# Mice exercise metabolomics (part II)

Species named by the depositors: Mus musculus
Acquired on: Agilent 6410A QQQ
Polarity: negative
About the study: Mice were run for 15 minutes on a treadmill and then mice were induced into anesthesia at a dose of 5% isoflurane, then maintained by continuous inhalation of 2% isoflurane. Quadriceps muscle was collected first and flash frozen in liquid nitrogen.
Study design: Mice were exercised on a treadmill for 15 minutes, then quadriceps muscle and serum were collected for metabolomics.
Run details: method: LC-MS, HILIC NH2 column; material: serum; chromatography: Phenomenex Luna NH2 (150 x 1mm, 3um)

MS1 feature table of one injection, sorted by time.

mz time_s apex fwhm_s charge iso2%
292.893 2058 8.3e2 13 - -
1040.038 2059 1.8e3 250 1 -
327.021 2059 1.2e3 18 - -
235.182 2059 1.2e3 12 - -
316.064 2059 8.3e2 4 - -
119.029 2062 1.9e3 4 - -
134.905 2062 1.7e3 4 - -
115.086 2062 1.5e3 4 - -
199.180 2062 8.9e2 4 - -
312.918 2063 1.9e3 4 - -
417.080 2063 1.7e3 4 - -
339.044 2063 1.6e3 4 - -
336.907 2063 1.5e3 5 - -
136.946 2063 1.2e3 4 - -
364.899 2063 9.6e2 4 - -
160.852 2063 8.5e2 4 - -
649.075 2063 8.4e2 83 - -
173.969 2063 8.3e2 4 - -
357.005 2063 8.2e2 4 - -
177.050 2064 1.4e3 4 - -
316.071 2064 1.1e3 4 - -
225.081 2067 9.0e2 8 - -
332.917 2068 9.2e2 15 - -
347.099 2068 8.3e2 9 - -
487.296 2068 7.9e2 47 - -
234.924 2070 1.5e3 16 - -
334.153 2070 7.8e2 12 - -
287.917 2071 1.1e3 14 - -
263.056 2072 1.6e3 10 - -
250.040 2072 9.6e2 10 - -
331.105 2072 8.5e2 15 - -
330.980 2072 8.3e2 10 - -
286.103 2072 7.5e2 7 - -
353.136 2073 7.4e2 5 - -
365.035 2073 7.4e2 8 - -
262.066 2074 8.9e2 11 - -
199.174 2075 9.3e2 12 - -
265.153 2078 7.5e2 5 - -
263.059 2079 2.1e3 28 - -
209.071 2079 1.2e3 24 - -
494.973 2079 8.0e2 24 - -
330.921 2080 1.5e3 15 - -
174.958 2080 1.0e3 16 - -
195.038 2080 8.0e2 19 - -
235.184 2084 8.8e2 23 - -
230.988 2085 1.2e3 22 - -
332.916 2085 8.9e2 10 - -
265.151 2087 7.7e2 10 - -
129.095 2088 1.3e3 18 - -
230.991 2090 9.9e2 4 - -
225.083 2090 9.4e2 22 - -
332.921 2092 7.6e2 9 - -
365.037 2093 9.0e2 6 - -
265.154 2093 8.2e2 7 - -
257.931 2096 7.6e2 6 - -
